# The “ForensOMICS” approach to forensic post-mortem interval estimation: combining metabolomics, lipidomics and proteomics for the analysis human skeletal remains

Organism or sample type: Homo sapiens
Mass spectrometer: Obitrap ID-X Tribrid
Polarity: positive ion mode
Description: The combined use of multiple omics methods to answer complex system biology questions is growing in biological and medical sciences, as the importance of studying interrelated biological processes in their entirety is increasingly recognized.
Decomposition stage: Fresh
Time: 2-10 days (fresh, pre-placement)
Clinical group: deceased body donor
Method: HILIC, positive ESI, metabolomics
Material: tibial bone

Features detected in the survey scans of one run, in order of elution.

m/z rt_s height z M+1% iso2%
813.570 116 1.5e6 2 92 -
477.357 116 3.6e5 - - -
535.399 116 1.5e7 2 58 -
755.529 116 1.5e6 2 99 -
836.085 116 7.6e5 2 54 -
562.914 116 6.5e5 1 23 -
524.372 116 5.5e5 3 138 -
499.370 116 3.3e5 2 54 -
593.440 117 3.7e7 2 64 -
563.067 117 1.4e6 3 65 -
539.048 117 9.8e5 3 73 -
584.927 117 7.1e5 2 63 -
526.885 117 4.3e5 - - -
606.941 118 4.2e5 - - -
615.453 118 6.0e7 2 67 -
557.411 118 2.3e7 2 61 -
777.542 118 1.1e6 2 76 -
592.418 118 9.0e5 3 85 -
553.723 118 7.0e5 3 71 -
607.093 118 5.5e5 3 119 -
637.466 119 8.1e7 2 69 -
601.438 119 3.9e7 2 66 -
579.424 119 3.8e7 2 60 -
660.984 119 6.3e6 - - -
835.583 119 1.1e6 - - -
577.742 119 8.9e5 3 106 -
799.555 119 8.6e5 2 87 -
543.396 119 7.1e5 2 66 -
857.596 119 6.9e5 2 93 -
570.911 119 6.0e5 - - -
901.623 119 5.6e5 1 40 -
821.569 119 5.4e5 2 66 -
621.768 119 5.4e5 3 102 -
879.609 119 5.3e5 2 74 -
636.444 119 4.6e5 3 149 -
521.383 119 4.4e5 - - -
568.399 119 4.3e5 3 122 -
843.581 119 4.3e5 2 60 -
651.482 119 3.5e5 2 60 -
628.953 119 4.9e5 2 90 -
650.967 120 5.8e5 - - -
681.493 120 7.5e7 2 74 -
659.480 120 6.3e7 2 71 -
623.451 120 4.1e7 2 67 -
661.486 120 1.5e6 - - -
565.409 120 8.5e5 - - -
924.137 120 4.4e5 - - -
661.986 120 4.0e5 - - -
695.507 120 3.7e5 2 85 -
251.185 121 8.4e5 - - -
672.979 121 6.5e5 - - -
614.938 121 3.4e5 - - -
645.464 122 4.3e7 2 69 -
587.423 122 8.2e5 2 49 -
740.035 122 4.6e5 - - -
326.377 122 4.2e5 - - -
684.000 122 3.7e5 - - -
703.506 122 7.6e7 2 79 -
667.477 122 5.6e7 2 71 -
609.436 122 8.7e5 2 104 -
717.007 122 7.4e5 - - -
718.022 122 3.2e5 - - -
725.519 123 9.7e7 2 81 -
747.532 123 8.3e7 2 80 -
689.490 123 6.2e7 2 73 -
173.462 123 1.8e6 - - -
631.448 123 1.3e6 2 78 -
761.545 123 7.2e5 2 78 -
694.992 123 6.0e5 - - -
783.559 123 4.9e5 2 96 -
658.964 123 3.8e5 - - -
636.951 123 3.8e5 - - -
496.383 123 3.7e5 - - -
724.020 123 3.6e5 - - -
711.503 124 3.1e7 2 72 -
513.700 124 3.6e5 - - -
769.544 125 4.1e7 2 83 -
653.461 125 8.2e5 2 58 -
675.474 125 5.9e5 2 86 -
733.516 126 3.1e7 2 81 -
791.557 126 3.1e7 2 89 -
702.991 126 3.6e5 - - -
144.982 126 3.4e5 - - -
783.044 126 3.2e5 - - -
548.392 126 1.9e7 3 78 -
755.529 126 1.9e7 2 84 -
533.716 126 1.5e7 3 85 -
519.041 126 3.3e6 3 81 -
509.697 126 2.8e6 3 92 -
226.179 126 2.4e6 1 23 -
244.190 126 1.0e6 - - -
528.375 126 9.8e5 3 55 -
542.716 126 8.9e5 3 58 -
126.054 126 5.6e5 - - -
528.040 126 5.5e5 - - -
697.487 126 5.1e5 2 94 -
453.368 126 4.4e5 - - -
557.391 127 5.4e5 3 145 -
563.067 128 1.9e7 3 93 -
524.373 128 5.7e6 3 104 -
173.461 128 3.5e6 - - -
533.371 128 5.2e5 - - -
572.067 128 4.2e5 1 48 -
835.584 128 2.2e7 2 87 -
777.542 128 2.0e7 2 86 -
577.742 128 2.0e7 3 101 -
813.570 128 1.8e7 2 95 -
799.555 128 1.8e7 2 90 -
857.596 128 1.8e7 2 91 -
539.048 128 1.2e7 3 85 -
821.568 128 1.1e7 2 92 -
741.514 128 8.9e5 2 54 -
719.501 128 7.5e5 2 83 -
763.527 128 5.0e5 - - -
518.697 128 3.5e5 - - -
592.418 129 1.1e7 3 90 -
553.723 129 9.1e6 3 100 -
879.609 129 7.4e6 2 97 -
372.274 129 5.3e5 - - -
319.226 129 3.9e5 - - -
212.164 129 3.9e5 - - -
586.742 130 4.3e5 - - -
568.398 131 5.6e6 3 98 -
353.229 131 7.3e5 - - -
295.226 131 4.0e5 - - -
901.623 132 5.0e6 2 94 -
843.581 132 4.0e6 2 93 -
569.735 132 3.3e5 - - -
607.093 133 9.4e6 3 106 -
621.768 133 7.9e6 3 96 -
583.074 133 7.2e6 3 87 -
326.377 133 6.2e6 1 23 3
865.594 133 4.4e6 2 85 -
348.274 133 1.0e6 1 28 -
130.159 133 7.5e5 - - -
209.138 133 4.8e5 - - -
173.461 133 4.5e5 - - -
332.330 133 2.5e6 1 23 -
304.299 134 6.7e6 1 23 3
923.636 134 4.0e6 2 104 -
888.109 134 2.9e6 - - -
298.346 134 7.1e5 1 23 -
126.054 134 6.3e5 1 6 -
284.330 135 7.7e5 1 27 -
597.749 135 3.7e6 3 100 -
242.283 135 5.3e5 1 27 -
889.112 135 4.7e5 - - -
636.444 136 4.9e6 3 98 -
887.607 136 2.8e6 1 52 8
612.425 136 2.8e6 3 96 -
945.649 136 2.7e6 2 109 -
651.788 136 2.1e6 1 5 -
909.620 136 1.9e6 2 97 -
967.662 136 1.6e6 2 124 -
130.159 136 8.5e5 - - -
652.122 136 8.2e5 - - -
296.224 136 5.5e5 1 20 -
223.153 136 4.7e5 - - -
969.167 136 4.5e5 1 19 -
144.982 136 3.7e5 - - -
256.299 136 3.3e5 1 23 -
651.119 138 3.3e6 3 106 -
627.100 138 2.6e6 3 88 -
932.135 138 1.5e6 2 60 -
968.665 138 1.1e6 - - -
652.456 138 3.8e5 - - -
666.463 139 1.7e6 - - -
258.278 139 9.5e5 1 19 -
666.798 139 7.5e5 - - -
628.103 140 5.4e5 - - -
989.675 140 1.5e6 2 110 -
933.138 140 3.3e5 - - -
114.091 141 3.2e6 1 7 -
665.795 141 2.7e6 3 102 -
641.775 141 2.3e6 3 99 -
680.470 141 2.2e6 3 121 -
931.633 141 1.4e6 - - -
953.646 141 1.4e6 2 100 -
975.659 141 8.2e5 2 98 -
395.304 141 3.8e5 1 22 -
656.451 141 1.5e6 3 103 -
290.247 141 6.7e5 1 22 -
173.459 141 3.5e5 - - -
130.159 142 7.1e5 - - -
695.145 143 1.4e6 3 123 -
230.247 144 5.4e6 1 16 1
200.237 144 3.8e6 1 16 -
709.821 144 1.1e6 3 111 -
671.126 144 1.0e6 3 93 -
997.672 144 4.7e5 2 93 -
273.144 144 4.3e5 - - -
724.496 144 4.9e5 3 127 -
685.801 145 6.1e5 3 115 -
130.159 146 6.9e5 - - -
700.477 146 4.7e5 3 118 -
344.242 147 3.9e5 - - -
130.158 147 7.4e5 - - -
715.152 147 4.1e5 3 94 -
296.169 150 5.3e5 1 13 -
130.158 152 1.1e6 - - -
